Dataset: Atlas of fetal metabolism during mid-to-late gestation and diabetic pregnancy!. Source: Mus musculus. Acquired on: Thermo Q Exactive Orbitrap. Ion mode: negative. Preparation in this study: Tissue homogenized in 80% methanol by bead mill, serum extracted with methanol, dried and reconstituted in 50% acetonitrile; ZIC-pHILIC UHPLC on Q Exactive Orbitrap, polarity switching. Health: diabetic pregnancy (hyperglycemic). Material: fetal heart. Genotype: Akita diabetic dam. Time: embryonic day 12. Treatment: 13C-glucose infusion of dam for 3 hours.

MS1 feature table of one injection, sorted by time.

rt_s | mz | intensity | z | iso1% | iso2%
1143 | 174.9228 | 3.9e4 | - | - | -
1143 | 160.9723 | 3.9e4 | - | - | -
1143 | 182.8971 | 3.6e4 | - | - | -
1143 | 582.6909 | 3.3e4 | - | - | -
1143 | 97.9635 | 3.3e4 | - | - | -
1143 | 114.9788 | 3.2e4 | - | - | -
1143 | 686.6558 | 3.1e4 | - | - | -
1143 | 159.9640 | 3.0e4 | - | - | -
1143 | 85.0104 | 3.0e4 | - | - | -
1143 | 566.7165 | 2.9e4 | - | - | -
1143 | 301.8272 | 2.8e4 | - | - | -
1143 | 682.6460 | 2.7e4 | - | - | -
1143 | 222.0198 | 2.6e4 | - | - | -
1143 | 718.6034 | 2.6e4 | - | - | -
1143 | 862.5228 | 2.5e4 | - | - | -
1143 | 724.6116 | 2.5e4 | - | - | -
1143 | 198.8731 | 2.5e4 | - | - | -
1143 | 130.9737 | 2.4e4 | - | - | -
1143 | 824.5666 | 2.2e4 | - | - | -
1143 | 376.8088 | 2.2e4 | - | - | -
1143 | 562.7128 | 2.2e4 | - | - | -
1143 | 522.7521 | 2.1e4 | - | - | -
1143 | 141.9533 | 2.1e4 | - | - | -
1143 | 742.6482 | 2.1e4 | - | - | -
1143 | 224.9211 | 2.0e4 | - | - | -
1143 | 160.9757 | 1.8e4 | - | - | -
1143 | 611.6915 | 1.7e4 | - | - | -
1143 | 720.6014 | 1.6e4 | - | - | -
1143 | 614.6958 | 1.5e4 | - | - | -
1143 | 95.9739 | 1.5e4 | - | - | -
1147 | 480.7361 | 1.4e5 | - | - | -
1147 | 496.7102 | 1.0e5 | - | - | -
1147 | 294.8249 | 5.9e4 | - | - | -
1147 | 159.0051 | 5.4e4 | - | - | -
1147 | 558.7102 | 5.3e4 | - | - | -
1147 | 160.9254 | 5.0e4 | - | - | -
1147 | 536.7021 | 2.7e4 | - | - | -
1147 | 604.6720 | 2.3e4 | - | - | -
1147 | 802.5849 | 2.0e4 | - | - | -
1147 | 522.7262 | 2.0e4 | - | - | -
1147 | 138.9900 | 2.0e4 | - | - | -
1147 | 569.7008 | 1.9e4 | - | - | -
1147 | 561.7137 | 1.9e4 | - | - | -
1147 | 500.7444 | 1.8e4 | - | - | -
1147 | 780.6041 | 1.6e4 | - | - | -
1147 | 826.5660 | 1.6e4 | - | - | -
1147 | 407.7912 | 1.6e4 | - | - | -
1147 | 756.5591 | 1.6e4 | - | - | -
1147 | 572.7035 | 1.5e4 | - | - | -
1147 | 642.6656 | 1.5e4 | - | - | -
1147 | 552.6755 | 1.3e4 | - | - | -
1147 | 554.7261 | 1.2e4 | - | - | -
1150 | 458.7551 | 9.9e4 | - | - | -
1150 | 580.6925 | 7.7e4 | - | - | -
1150 | 116.9914 | 7.5e4 | - | - | -
1150 | 72.9756 | 4.1e4 | - | - | -
1150 | 618.6478 | 3.9e4 | - | - | -
1150 | 194.9480 | 3.8e4 | - | - | -
1150 | 460.7530 | 3.6e4 | - | - | -
1150 | 680.6481 | 3.2e4 | - | - | -
1150 | 116.9766 | 2.6e4 | - | - | -
1150 | 202.9168 | 2.4e4 | - | - | -
1150 | 620.6461 | 2.1e4 | - | - | -
1150 | 740.5852 | 2.1e4 | - | - | -
1150 | 878.4969 | 2.0e4 | - | - | -
1150 | 492.7580 | 1.8e4 | - | - | -
1150 | 501.7436 | 1.6e4 | - | - | -
1154 | 702.6300 | 3.3e4 | - | - | -
1154 | 634.6214 | 2.5e4 | - | - | -
1154 | 660.6640 | 2.4e4 | - | - | -
1154 | 511.7352 | 1.8e4 | - | - | -
1154 | 570.6997 | 1.6e4 | - | - | -
1154 | 519.7225 | 1.5e4 | - | - | -
1154 | 856.5143 | 1.4e4 | - | - | -
1157 | 596.6665 | 4.9e4 | - | - | -
1157 | 560.7081 | 2.0e4 | - | - | -
1157 | 604.7031 | 1.2e4 | - | - | -
1160 | 598.6644 | 2.3e4 | - | - | -
1160 | 696.6217 | 2.1e4 | - | - | -
1160 | 620.6758 | 1.5e4 | - | - | -
1164 | 620.7102 | 2.8e4 | - | - | -
1164 | 160.9553 | 2.4e4 | - | - | -
1164 | 574.6838 | 2.3e4 | - | - | -
1164 | 638.6825 | 1.2e4 | - | - | -
1167 | 182.9545 | 7.0e4 | - | - | -
1167 | 512.6835 | 4.0e4 | - | - | -
1167 | 182.8979 | 3.1e4 | - | - | -
1167 | 184.9514 | 1.9e4 | - | - | -
1167 | 619.6785 | 1.4e4 | - | - | -
1167 | 636.6197 | 1.2e4 | - | - | -
1167 | 736.6396 | 1.1e4 | - | - | -
1167 | 796.5787 | 1.0e4 | - | - | -
1167 | 462.7518 | 9.3e3 | - | - | -
1171 | 376.7703 | 4.3e4 | - | - | -
1171 | 658.6664 | 3.2e4 | - | - | -
1171 | 182.9468 | 2.5e4 | - | - | -
1171 | 514.6817 | 2.2e4 | - | - | -
1171 | 432.7363 | 1.9e4 | - | - | -
1171 | 674.6395 | 1.8e4 | - | - | -
1171 | 612.6393 | 1.7e4 | - | - | -
